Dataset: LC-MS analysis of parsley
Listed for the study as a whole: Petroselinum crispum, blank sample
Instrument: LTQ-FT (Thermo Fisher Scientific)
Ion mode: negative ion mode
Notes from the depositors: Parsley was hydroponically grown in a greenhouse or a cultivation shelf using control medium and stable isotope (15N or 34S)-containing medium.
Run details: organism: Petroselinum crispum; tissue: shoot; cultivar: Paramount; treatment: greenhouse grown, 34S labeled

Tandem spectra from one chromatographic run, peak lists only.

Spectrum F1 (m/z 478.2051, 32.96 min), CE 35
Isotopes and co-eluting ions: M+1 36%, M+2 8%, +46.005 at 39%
n          mass       Relative
================================
1          419.175    100

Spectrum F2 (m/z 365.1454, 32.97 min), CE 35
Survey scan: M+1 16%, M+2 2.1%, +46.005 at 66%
n          mass       Relative
================================
1          112.979    4
2          125.140    5
3          131.080    4
4          160.944    21
5          162.073    11
6          233.081    70
7          234.202    100
8          293.037    5
9          294.151    5

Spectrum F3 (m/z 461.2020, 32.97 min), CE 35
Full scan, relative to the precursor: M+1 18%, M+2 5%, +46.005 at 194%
n          mass       Relative
================================
1          137.048    7
2          148.971    41
3          160.941    10
4          179.012    9
5          191.098    15
6          207.189    8
7          220.954    10
8          233.132    8
9          251.018    10
10         293.139    17
11         299.057    17
12         315.212    6
13         329.154    100
14         337.233    16
15         355.058    19
16         373.227    7
17         415.106    21
18         417.280    17

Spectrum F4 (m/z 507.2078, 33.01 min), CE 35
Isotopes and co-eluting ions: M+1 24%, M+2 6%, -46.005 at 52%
n          mass       Relative
================================
1          323.269    5
2          461.278    100

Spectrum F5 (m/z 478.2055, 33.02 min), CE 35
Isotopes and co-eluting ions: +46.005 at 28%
n          mass       Relative
================================
1          419.223    100

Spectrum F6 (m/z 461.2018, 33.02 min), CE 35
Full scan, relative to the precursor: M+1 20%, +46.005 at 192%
n          mass       Relative
================================
1          130.910    5
2          137.019    11
3          149.005    42
4          160.979    7
5          179.048    7
6          191.106    22
7          250.726    7
8          281.079    5
9          293.133    13
10         299.161    12
11         315.103    5
12         329.212    100
13         337.032    14
14         355.190    22
15         373.244    6
16         415.163    30
17         417.251    35
18         418.234    7

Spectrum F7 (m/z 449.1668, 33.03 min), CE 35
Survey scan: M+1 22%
n          mass       Relative
================================
1          152.040    40
2          161.149    18
3          163.022    28
4          230.747    14
5          233.164    19
6          241.188    35
7          259.058    44
8          268.985    39
9          287.158    81
10         301.225    20
11         305.174    17
12         329.162    100
13         359.233    40
14         361.186    24
15         402.682    23
16         403.323    35
17         405.331    38
18         431.374    30

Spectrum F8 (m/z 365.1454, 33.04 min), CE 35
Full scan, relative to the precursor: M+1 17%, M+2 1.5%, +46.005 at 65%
n          mass       Relative
================================
1          125.956    3
2          160.940    19
3          162.060    12
4          233.086    50
5          234.036    100
6          294.204    3

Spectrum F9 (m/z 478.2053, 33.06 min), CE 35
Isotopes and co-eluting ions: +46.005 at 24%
n          mass       Relative
================================
1          419.196    100

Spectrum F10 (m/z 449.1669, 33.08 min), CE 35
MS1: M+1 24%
n          mass       Relative
================================
1          164.975    14
2          222.905    22
3          233.177    25
4          241.207    62
5          259.038    21
6          269.138    14
7          273.178    23
8          287.060    49
9          298.049    22
10         329.101    61
11         333.752    12
12         351.177    27
13         359.258    24
14         361.278    51
15         385.221    54
16         403.249    100
17         405.281    45
18         431.365    75

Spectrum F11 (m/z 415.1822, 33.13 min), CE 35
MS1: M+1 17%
n          mass       Relative
================================
1          118.006    3
2          188.075    7
3          190.228    4
4          235.063    6
5          236.933    3
6          251.145    8
7          253.186    100
8          269.260    4
9          283.316    7
10         291.067    11
11         324.904    6
12         331.070    5
13         352.338    7
14         353.230    3
15         367.413    8
16         369.130    16
17         371.269    6
18         397.160    7

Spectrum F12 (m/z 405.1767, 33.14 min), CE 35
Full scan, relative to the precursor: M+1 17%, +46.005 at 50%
n          mass       Relative
================================
1          160.896    5
2          225.201    3
3          285.100    3
4          345.219    100
5          361.246    5
6          363.143    15
7          375.135    4
8          387.172    5
